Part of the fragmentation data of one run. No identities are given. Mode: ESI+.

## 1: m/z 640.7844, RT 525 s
155.0673 / 80, 209.0401 / 56, 226.9437 / 46, 255.2450 / 54, 270.9730 / 49, 271.9859 / 48, 279.1695 / 51, 283.2591 / 78, 284.2688 / 55, 309.2842 / 93, 310.2367 / 48, 311.2908 / 100, 337.1860 / 43, 418.7408 / 54, 449.8665 / 43, 501.8512 / 50, 504.2252 / 44, 513.9440 / 49, 611.9657 / 55, 618.6778 / 84, 638.5848 / 71, 638.6016 / 52

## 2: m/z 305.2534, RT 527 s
138.1437 / 16, 174.9786 / 64, 303.1088 / 100, 303.1381 / 49

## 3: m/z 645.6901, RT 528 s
203.9113 / 41, 226.9531 / 49, 268.9624 / 49, 270.9729 / 78, 283.2599 / 52, 327.1239 / 48, 420.9381 / 44, 440.9646 / 51, 445.9630 / 51, 557.0106 / 57, 578.8298 / 54, 591.3279 / 59, 603.4266 / 51, 610.3031 / 44, 632.7571 / 70, 635.0162 / 98, 641.2636 / 77, 642.4167 / 61, 643.3758 / 49, 643.4874 / 100, 643.5379 / 42, 643.5952 / 65

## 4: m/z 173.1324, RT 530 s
98.8775 / 100, 130.0485 / 60, 158.0895 / 62

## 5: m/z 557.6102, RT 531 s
135.0046 / 75, 136.9115 / 83, 218.9110 / 68, 226.9507 / 55, 252.8756 / 52, 270.9659 / 52, 347.1737 / 52, 352.8982 / 73, 353.9947 / 57, 397.0908 / 100, 420.6761 / 68, 459.2278 / 90, 459.2567 / 73, 468.7975 / 75, 499.2728 / 82, 508.8857 / 62, 513.3118 / 60, 532.9561 / 72, 554.2567 / 58, 555.2689 / 62, 555.3393 / 63, 555.3768 / 83

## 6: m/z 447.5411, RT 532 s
81.9887 / 23, 127.1513 / 30, 155.1834 / 32, 167.0124 / 31, 213.2229 / 24, 214.7859 / 22, 255.2751 / 28, 308.8884 / 23, 313.3195 / 100, 314.3181 / 30, 315.0169 / 30, 315.3136 / 35, 320.8954 / 30, 340.7018 / 25, 379.9462 / 34, 381.3016 / 72, 381.3436 / 39, 382.3125 / 30, 399.0279 / 28, 408.1570 / 24, 416.0938 / 29, 445.2693 / 24

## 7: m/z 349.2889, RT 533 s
155.0845 / 53, 166.2088 / 100, 201.1533 / 63, 216.9288 / 75, 277.1319 / 75, 277.7085 / 19, 281.3142 / 47, 283.0388 / 47, 307.2614 / 92, 347.1185 / 83, 347.1693 / 56, 347.3484 / 56

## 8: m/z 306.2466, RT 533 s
111.0433 / 100, 165.0131 / 67, 184.0168 / 45, 218.8642 / 67, 219.2176 / 51, 238.9095 / 87, 290.2439 / 16, 301.1125 / 29

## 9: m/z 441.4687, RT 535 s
226.9525 / 100, 289.0858 / 79, 291.8935 / 45, 319.1517 / 92, 375.3148 / 100, 376.1941 / 64, 439.2363 / 62

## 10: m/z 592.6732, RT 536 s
226.9586 / 45, 243.0357 / 52, 272.9907 / 45, 317.9018 / 33, 320.8744 / 47, 388.8580 / 38, 447.6745 / 53, 456.8519 / 30, 460.8709 / 27, 485.3283 / 42, 508.2851 / 39, 509.2724 / 38, 519.2391 / 40, 523.3320 / 42, 525.2773 / 59, 525.3229 / 40, 572.8472 / 28, 589.3900 / 47, 589.4663 / 38, 590.3748 / 61, 590.4365 / 100, 590.8632 / 36

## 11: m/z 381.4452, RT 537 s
162.9191 / 56, 242.9231 / 68, 243.9363 / 56, 246.1227 / 100, 247.8737 / 77, 315.0070 / 68, 315.1836 / 70, 336.8318 / 37, 344.7912 / 70, 379.1873 / 53, 379.2183 / 86, 379.2454 / 81

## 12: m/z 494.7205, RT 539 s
96.9718 / 34, 135.0026 / 31, 158.9590 / 32, 226.9561 / 100, 255.9322 / 36, 270.3119 / 28, 270.9796 / 36, 294.9407 / 43, 314.0402 / 27, 343.1234 / 30, 347.0114 / 26, 348.6739 / 33, 355.3632 / 25, 362.9275 / 29, 409.1756 / 32, 451.2816 / 42, 472.8135 / 42, 484.9739 / 26, 491.2466 / 47, 492.3013 / 38, 492.5925 / 33, 493.2153 / 29

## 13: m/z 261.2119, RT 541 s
163.9235 / 73, 166.0369 / 59, 232.0371 / 86, 255.1589 / 67, 259.0734 / 78, 259.1011 / 84, 259.3264 / 100

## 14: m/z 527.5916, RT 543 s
136.0054 / 33, 177.8591 / 23, 224.9520 / 26, 226.9497 / 49, 227.9580 / 35, 320.8676 / 31, 324.8931 / 23, 326.9045 / 32, 328.8175 / 39, 335.9815 / 25, 347.1893 / 43, 439.3452 / 33, 450.0481 / 30, 463.2492 / 37, 470.3937 / 32, 503.2429 / 50, 524.5985 / 37, 525.2889 / 100, 525.4009 / 7, 525.4328 / 20

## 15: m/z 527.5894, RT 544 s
109.9683 / 27, 126.9968 / 21, 172.9814 / 26, 226.9485 / 71, 243.0916 / 30, 252.8721 / 29, 256.9674 / 36, 295.2173 / 33, 307.0313 / 27, 325.9517 / 26, 358.2981 / 25, 456.7499 / 28, 457.2645 / 29, 511.0431 / 32, 521.4812 / 37, 524.3065 / 29, 524.6050 / 45, 524.8670 / 28, 525.2938 / 100, 525.4203 / 27, 525.6467 / 24, 525.8521 / 38

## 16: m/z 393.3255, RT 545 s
149.0225 / 67, 158.9648 / 85, 168.8225 / 100, 213.0779 / 85, 239.1372 / 56, 277.2479 / 80, 324.1724 / 15, 346.2517 / 69, 365.7861 / 26, 389.1818 / 52, 391.1704 / 65, 391.2017 / 69

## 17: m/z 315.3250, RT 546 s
97.1284 / 78, 154.8937 / 100, 243.9639 / 75, 245.0590 / 60, 259.9355 / 64, 269.8602 / 38, 270.0334 / 65, 295.1521 / 73, 312.3530 / 56, 313.1236 / 84, 313.1658 / 76, 313.2046 / 56, 313.3771 / 49

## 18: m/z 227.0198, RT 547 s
111.1041 / 10, 115.0604 / 41, 137.9917 / 24, 140.9948 / 53, 143.9588 / 84, 155.0573 / 26, 157.0855 / 34, 158.9627 / 100, 158.9814 / 37, 161.1714 / 25, 172.1138 / 15, 181.0172 / 31, 183.0950 / 40, 194.0969 / 16, 212.0366 / 28

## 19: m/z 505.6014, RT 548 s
117.0947 / 47, 141.1626 / 46, 171.1078 / 54, 175.1366 / 62, 184.8844 / 46, 197.2195 / 64, 255.2641 / 59, 287.1846 / 76, 300.9816 / 67, 321.8666 / 54, 336.0034 / 59, 388.8524 / 58, 391.4344 / 46, 417.3008 / 61, 421.2321 / 59, 437.2291 / 100, 438.2698 / 59, 459.2069 / 70, 462.2476 / 53, 502.2479 / 51, 503.3811 / 67, 503.8206 / 47

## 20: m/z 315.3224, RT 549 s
178.0502 / 69, 213.8571 / 73, 219.9902 / 73, 253.1894 / 67, 253.7627 / 100, 279.9812 / 53, 313.1980 / 45

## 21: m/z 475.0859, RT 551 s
105.9499 / 34, 135.0000 / 56, 226.9529 / 29, 268.9626 / 26, 270.9799 / 100, 271.1336 / 36, 317.0373 / 26, 336.9307 / 39, 337.9320 / 25, 338.9593 / 22, 340.9084 / 37, 387.9038 / 22, 404.9207 / 24, 406.9655 / 42, 409.1435 / 22, 446.4762 / 32, 455.4077 / 34, 460.2908 / 36, 473.2030 / 29, 473.3412 / 79, 473.3850 / 27, 473.5482 / 32

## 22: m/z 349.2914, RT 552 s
145.1116 / 67, 218.1704 / 46, 220.9357 / 49, 221.9749 / 35, 250.8207 / 42, 281.9691 / 66, 305.2319 / 54, 312.9658 / 39, 315.7491 / 14, 347.1279 / 100

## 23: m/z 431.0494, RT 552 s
90.9744 / 9, 158.9630 / 26, 205.1038 / 9, 226.9528 / 100, 226.9950 / 10, 227.1689 / 4, 227.9492 / 10, 228.9540 / 11, 229.0921 / 4, 232.9873 / 7, 294.9307 / 11, 304.0723 / 9, 311.2929 / 9, 345.1241 / 14, 362.9229 / 14, 363.1811 / 10, 389.1826 / 10, 428.7468 / 17, 429.1713 / 14, 429.2661 / 7, 429.3244 / 20

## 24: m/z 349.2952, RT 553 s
132.9921 / 90, 146.0119 / 84, 150.8573 / 70, 192.8381 / 21, 280.8945 / 100, 347.0748 / 63, 347.1221 / 75, 347.1786 / 70

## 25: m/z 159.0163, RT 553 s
112.1512 / 83, 115.9716 / 100, 117.9447 / 100, 134.0543 / 71, 146.0842 / 94, 147.1006 / 79

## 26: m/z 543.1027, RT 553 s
135.0024 / 33, 166.8382 / 38, 226.9530 / 30, 242.8378 / 27, 266.0309 / 33, 270.9794 / 100, 271.9896 / 45, 336.9198 / 53, 338.9644 / 30, 362.9271 / 30, 406.9508 / 71, 450.1922 / 30, 474.9333 / 47, 474.9968 / 31, 476.9471 / 34, 495.8483 / 34, 507.3088 / 41, 508.2906 / 32, 520.9553 / 35, 539.6065 / 30, 540.4064 / 27, 541.3734 / 28

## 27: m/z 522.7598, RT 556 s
162.0619 / 66, 163.1172 / 63, 184.8866 / 73, 225.0685 / 59, 271.3335 / 67, 271.9336 / 52, 297.2963 / 48, 298.3461 / 53, 318.8931 / 72, 330.8447 / 63, 345.2014 / 23, 375.7201 / 52, 389.7555 / 56, 409.0267 / 30, 437.2585 / 52, 455.3101 / 100, 458.9344 / 69, 476.8411 / 89, 480.1837 / 67, 489.3170 / 67, 520.8232 / 70, 521.2479 / 45

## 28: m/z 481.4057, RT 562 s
271.3177 / 72, 273.0639 / 63, 343.2199 / 100, 402.2236 / 60, 413.2191 / 74, 446.0567 / 35, 478.3030 / 93, 478.7383 / 33, 479.1563 / 70

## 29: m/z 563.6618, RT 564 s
90.9802 / 15, 155.1767 / 16, 198.2300 / 19, 226.9507 / 55, 233.1789 / 17, 250.1788 / 22, 255.2758 / 15, 257.2777 / 17, 257.9323 / 15, 294.9382 / 89, 313.3080 / 27, 324.9585 / 18, 362.7835 / 19, 362.9284 / 100, 363.9327 / 15, 430.9091 / 24, 437.0181 / 15, 443.3128 / 15, 498.8973 / 18, 529.3132 / 15, 548.4988 / 17, 561.3951 / 30

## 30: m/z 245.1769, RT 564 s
107.9645 / 45, 125.0206 / 50, 143.0890 / 57, 168.9678 / 69, 177.0459 / 50, 238.2281 / 38, 243.0479 / 100, 243.0891 / 95, 243.1668 / 45

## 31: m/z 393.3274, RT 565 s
132.8890 / 91, 134.9982 / 78, 171.9055 / 38, 208.2102 / 82, 226.9563 / 78, 255.9327 / 73, 302.6865 / 100, 306.2414 / 91, 309.9818 / 58, 335.9131 / 62, 391.2071 / 91

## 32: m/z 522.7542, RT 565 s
135.0027 / 22, 184.8873 / 23, 190.0303 / 22, 226.9530 / 18, 270.3119 / 100, 298.3459 / 16, 299.9784 / 25, 303.1120 / 22, 304.9820 / 15, 317.9486 / 20, 320.8680 / 16, 323.1637 / 19, 323.2531 / 16, 336.9235 / 19, 362.9272 / 41, 386.9016 / 22, 388.8569 / 21, 469.7731 / 19, 518.0621 / 14, 520.2698 / 20, 520.3152 / 23, 520.8192 / 21

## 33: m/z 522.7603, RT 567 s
76.9386 / 22, 209.1900 / 31, 265.0097 / 19, 268.2944 / 31, 270.3154 / 100, 271.3141 / 27, 298.3466 / 22, 299.3550 / 42, 320.8608 / 23, 362.9385 / 29, 370.3942 / 24, 389.1787 / 25, 403.1334 / 26, 414.0684 / 17, 423.1746 / 19, 465.9086 / 40, 474.8018 / 17, 483.7264 / 27, 498.5990 / 44, 503.3194 / 22, 520.4015 / 18, 521.2505 / 39

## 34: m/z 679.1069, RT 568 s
135.0061 / 76, 200.9485 / 89, 226.9474 / 78, 228.9898 / 51, 245.1189 / 53, 270.9807 / 59, 297.2847 / 42, 309.9919 / 47, 315.0003 / 55, 474.9388 / 65, 528.9694 / 47, 540.8927 / 66, 541.6096 / 59, 542.9294 / 100, 610.9100 / 48, 613.3537 / 44, 660.4306 / 57, 675.4675 / 95, 675.6003 / 60, 676.3771 / 52, 677.4685 / 65, 677.5617 / 58

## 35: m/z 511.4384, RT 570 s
142.9377 / 100, 149.0351 / 28, 180.9266 / 26, 226.9532 / 18, 239.9661 / 29, 242.9340 / 32, 296.0904 / 26, 308.8861 / 22, 310.0026 / 21, 311.9252 / 25, 369.2160 / 25, 381.3373 / 20, 432.1195 / 40, 441.2957 / 19, 489.8019 / 16, 508.3397 / 26, 508.5915 / 14, 509.1660 / 16, 509.2468 / 29, 509.2872 / 21, 509.3322 / 30, 509.3860 / 27

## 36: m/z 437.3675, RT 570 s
135.0074 / 79, 300.9937 / 100, 311.8233 / 65, 320.8539 / 75, 327.7078 / 60, 358.1484 / 69, 371.1568 / 56, 377.0948 / 58, 390.2393 / 40, 398.1516 / 100, 402.2473 / 83

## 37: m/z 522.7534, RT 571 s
129.9887 / 81, 173.0812 / 43, 226.9530 / 34, 234.7947 / 32, 268.2989 / 62, 270.3134 / 69, 271.3184 / 92, 298.3453 / 100, 299.3653 / 57, 317.8989 / 45, 320.8793 / 49, 369.1469 / 31, 388.8412 / 31, 421.7392 / 31, 432.3426 / 42, 432.6985 / 42, 466.5573 / 31, 498.9460 / 61, 516.5777 / 82, 519.3988 / 34, 521.0461 / 66, 521.1810 / 38

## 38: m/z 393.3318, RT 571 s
226.0547 / 65, 226.9500 / 75, 265.9563 / 45, 301.2582 / 27, 324.9007 / 100, 324.9975 / 92, 327.2215 / 67, 346.1376 / 29, 365.1022 / 43, 390.9233 / 45, 391.1869 / 80

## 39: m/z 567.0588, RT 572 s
158.9591 / 19, 226.9504 / 100, 227.9568 / 15, 251.9439 / 13, 293.0612 / 13, 294.9359 / 35, 297.9933 / 13, 315.1804 / 13, 362.9237 / 55, 363.9273 / 15, 371.3176 / 14, 392.3329 / 15, 428.2279 / 19, 429.2867 / 19, 430.9156 / 58, 432.9056 / 14, 500.8450 / 14, 544.1597 / 18, 564.3656 / 25, 564.6182 / 13, 565.3492 / 15, 565.4119 / 18

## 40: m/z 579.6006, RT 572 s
135.0053 / 64, 164.9247 / 88, 210.9263 / 52, 212.9161 / 52, 220.9277 / 54, 226.9497 / 100, 252.8768 / 68, 306.9000 / 59, 309.9869 / 91, 315.0291 / 71, 323.1070 / 58, 324.3600 / 54, 362.9296 / 56, 373.8799 / 52, 406.9621 / 62, 430.9380 / 58, 479.8710 / 75, 557.5292 / 55, 576.4036 / 80, 576.8995 / 55, 577.3748 / 58, 577.4198 / 96

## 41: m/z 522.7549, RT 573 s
135.0006 / 40, 184.8890 / 35, 203.9233 / 38, 226.9474 / 37, 251.0192 / 56, 270.3152 / 100, 271.3211 / 33, 298.3134 / 48, 298.3462 / 83, 320.8650 / 33, 346.0975 / 35, 347.8134 / 36, 406.9541 / 31, 435.2400 / 38, 452.1623 / 28, 481.7339 / 36, 486.7470 / 31, 487.2431 / 41, 507.4352 / 28, 514.8076 / 28, 520.5657 / 35, 521.1924 / 51

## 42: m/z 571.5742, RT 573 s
82.0198 / 18, 119.9978 / 19, 143.8183 / 30, 186.8977 / 20, 227.9556 / 16, 228.9560 / 24, 247.2858 / 19, 311.1284 / 23, 364.9356 / 18, 375.0850 / 18, 376.1840 / 17, 387.9327 / 17, 433.9169 / 19, 436.9476 / 19, 449.9524 / 19, 500.9572 / 19, 505.3965 / 23, 529.4371 / 16, 568.3586 / 17, 568.4330 / 17, 569.3171 / 100, 569.4307 / 21

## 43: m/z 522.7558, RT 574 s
184.8911 / 35, 226.9582 / 24, 253.0574 / 30, 270.3149 / 100, 285.2704 / 32, 298.3476 / 85, 299.3507 / 28, 317.8923 / 34, 319.8645 / 24, 320.8636 / 32, 327.1864 / 30, 352.3927 / 29, 402.0765 / 36, 434.0291 / 24, 442.7104 / 24, 453.1660 / 36, 455.2352 / 22, 456.2631 / 32, 485.4752 / 28, 518.1313 / 23, 520.3029 / 23, 521.1883 / 26

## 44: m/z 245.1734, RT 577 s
107.9623 / 66, 152.1406 / 75, 160.8460 / 39, 163.9698 / 89, 182.0845 / 70, 186.1855 / 100, 198.9981 / 68, 205.1295 / 21, 214.8420 / 59, 227.1539 / 73, 243.0394 / 52, 243.0766 / 43

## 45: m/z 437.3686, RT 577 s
132.9830 / 56, 242.2739 / 23, 244.1169 / 48, 247.0227 / 77, 293.2112 / 48, 328.0427 / 100, 373.3486 / 67, 435.2517 / 56, 435.7542 / 69

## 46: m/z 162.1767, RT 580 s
74.9879 / 43, 116.9508 / 39, 116.9767 / 28, 122.0926 / 14, 131.0742 / 32, 132.0761 / 37, 135.1037 / 66, 146.0830 / 100, 146.0926 / 35, 146.0996 / 43, 147.9781 / 37, 148.1717 / 17, 149.1153 / 27

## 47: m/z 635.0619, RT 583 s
90.9783 / 12, 158.9621 / 11, 200.9508 / 11, 224.9435 / 13, 226.9500 / 100, 244.9820 / 13, 331.2145 / 11, 362.9246 / 29, 370.3333 / 12, 429.6623 / 12, 430.9153 / 41, 441.0158 / 11, 498.8988 / 68, 564.3850 / 21, 566.8881 / 30, 569.3158 / 18, 570.3041 / 11, 576.6458 / 15, 596.3134 / 11, 609.0911 / 12, 632.4352 / 18, 633.4188 / 40

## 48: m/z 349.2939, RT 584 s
128.1071 / 87, 144.8723 / 74, 145.8822 / 83, 158.9617 / 74, 163.0159 / 72, 176.9346 / 78, 184.1010 / 50, 197.9723 / 83, 218.1737 / 80, 236.2483 / 41, 245.0598 / 98, 255.0739 / 76, 307.2620 / 100, 318.6624 / 96, 338.9134 / 76, 347.0824 / 65, 347.1310 / 89

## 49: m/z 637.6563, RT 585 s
158.9648 / 14, 215.0874 / 14, 226.9514 / 75, 237.1485 / 16, 255.2325 / 33, 261.8263 / 18, 274.1370 / 14, 283.2635 / 40, 294.9341 / 17, 311.2968 / 26, 362.9266 / 100, 363.9290 / 14, 383.2050 / 15, 391.1680 / 14, 423.3064 / 14, 430.9108 / 77, 432.9435 / 17, 498.8976 / 26, 500.9172 / 17, 528.0235 / 21, 573.3401 / 14, 578.0088 / 17

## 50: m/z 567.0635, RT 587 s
127.0173 / 12, 158.0150 / 10, 158.9642 / 11, 162.1331 / 10, 201.8375 / 11, 226.9514 / 100, 227.9615 / 16, 228.9539 / 9, 294.9349 / 12, 362.9255 / 83, 365.9395 / 9, 393.2127 / 10, 394.1641 / 9, 430.9124 / 32, 431.9213 / 18, 448.2908 / 10, 459.9759 / 9, 551.0880 / 10, 563.9032 / 10, 564.4193 / 11, 565.2762 / 11, 565.3726 / 23

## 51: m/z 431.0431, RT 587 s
127.8844 / 5, 158.9612 / 7, 226.9518 / 100, 227.9465 / 6, 228.9630 / 5, 245.0974 / 5, 293.0753 / 5, 293.9991 / 4, 294.9426 / 11, 298.0246 / 4, 334.2887 / 4, 341.1626 / 4, 345.2133 / 8, 361.9238 / 6, 362.9222 / 18, 362.9579 / 9, 364.9316 / 5, 366.2669 / 4, 423.2201 / 4, 429.1636 / 4, 429.1965 / 6, 429.3179 / 14

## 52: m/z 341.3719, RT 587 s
132.9234 / 32, 135.0022 / 47, 160.1304 / 31, 174.0670 / 37, 202.9893 / 33, 270.9765 / 100, 297.9765 / 33, 299.1660 / 35, 323.2249 / 36, 330.1039 / 31, 339.2066 / 18

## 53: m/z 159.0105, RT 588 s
90.9801 / 57, 117.9599 / 38, 119.0688 / 59, 131.0650 / 71, 145.0735 / 34, 146.0851 / 100, 150.0448 / 44, 157.0460 / 51

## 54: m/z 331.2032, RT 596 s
128.9555 / 38, 129.8291 / 79, 129.9901 / 60, 182.1414 / 66, 184.1122 / 70, 241.8226 / 66, 247.0939 / 74, 260.9708 / 43, 261.1316 / 60, 263.0577 / 100, 290.2385 / 77, 301.1899 / 68, 309.0756 / 77, 329.0822 / 70, 329.1111 / 26, 329.2410 / 62

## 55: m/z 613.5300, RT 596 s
110.9307 / 23, 135.0058 / 60, 200.9512 / 23, 216.9181 / 23, 223.0560 / 23, 227.9529 / 25, 283.2656 / 100, 284.2628 / 46, 310.0103 / 24, 474.9374 / 35, 542.9256 / 25, 572.4120 / 27, 582.3224 / 24, 605.4445 / 25, 610.1855 / 25, 610.5170 / 25, 610.5711 / 49, 611.3079 / 23, 611.3447 / 71, 611.4641 / 26, 611.5629 / 49, 611.9812 / 37

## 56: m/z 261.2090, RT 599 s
92.0594 / 28, 183.1360 / 32, 238.1514 / 9, 259.0746 / 33, 259.1141 / 100

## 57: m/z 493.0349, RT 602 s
154.1671 / 100, 158.9693 / 68, 228.8726 / 64, 270.3195 / 64, 272.2524 / 41, 293.0786 / 11, 294.2856 / 75, 354.0299 / 93, 357.1401 / 61, 405.0815 / 80, 413.2675 / 77, 419.6706 / 48, 423.1873 / 100, 424.9121 / 68, 427.1379 / 39, 455.3151 / 77, 474.8412 / 75, 491.1371 / 68, 491.3004 / 66

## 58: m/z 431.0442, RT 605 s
126.9169 / 9, 158.9690 / 22, 226.9091 / 7, 226.9518 / 100, 231.0790 / 10, 265.7855 / 10, 292.9229 / 8, 292.9672 / 7, 294.9377 / 13, 312.2955 / 5, 360.1104 / 5, 416.2593 / 6, 428.3121 / 11, 429.3209 / 9

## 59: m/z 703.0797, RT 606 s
167.1908 / 13, 226.8936 / 12, 226.9498 / 100, 227.2833 / 14, 227.9527 / 12, 265.9601 / 14, 282.1971 / 14, 294.9313 / 13, 295.0373 / 14, 362.9269 / 30, 430.9134 / 23, 431.9005 / 12, 433.8714 / 12, 470.9348 / 16, 498.8911 / 12, 566.8923 / 46, 592.8066 / 13, 634.8934 / 13, 670.0176 / 15, 699.4262 / 16, 700.0406 / 13, 701.5516 / 34

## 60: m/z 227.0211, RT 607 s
90.9746 / 13, 114.9585 / 27, 121.0879 / 20, 131.0788 / 24, 138.9779 / 21, 153.0453 / 19, 157.0761 / 28, 158.9632 / 100, 161.9661 / 18, 163.0745 / 8, 183.0930 / 21, 186.1136 / 37, 196.0930 / 14, 197.7626 / 17, 200.1424 / 16, 202.0355 / 21

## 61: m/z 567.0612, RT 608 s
158.9663 / 10, 174.0199 / 10, 202.9075 / 8, 226.9520 / 100, 227.9587 / 13, 230.9272 / 8, 294.9391 / 15, 296.9987 / 8, 352.8931 / 7, 361.9846 / 8, 362.9260 / 79, 362.9771 / 10, 363.9416 / 11, 364.9395 / 12, 370.1997 / 8, 415.1508 / 12, 426.2589 / 7, 429.3782 / 8, 430.9134 / 35, 437.2056 / 9, 563.3604 / 8, 565.4355 / 11

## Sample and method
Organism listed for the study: Homo sapiens
Instrument: maXis
Project: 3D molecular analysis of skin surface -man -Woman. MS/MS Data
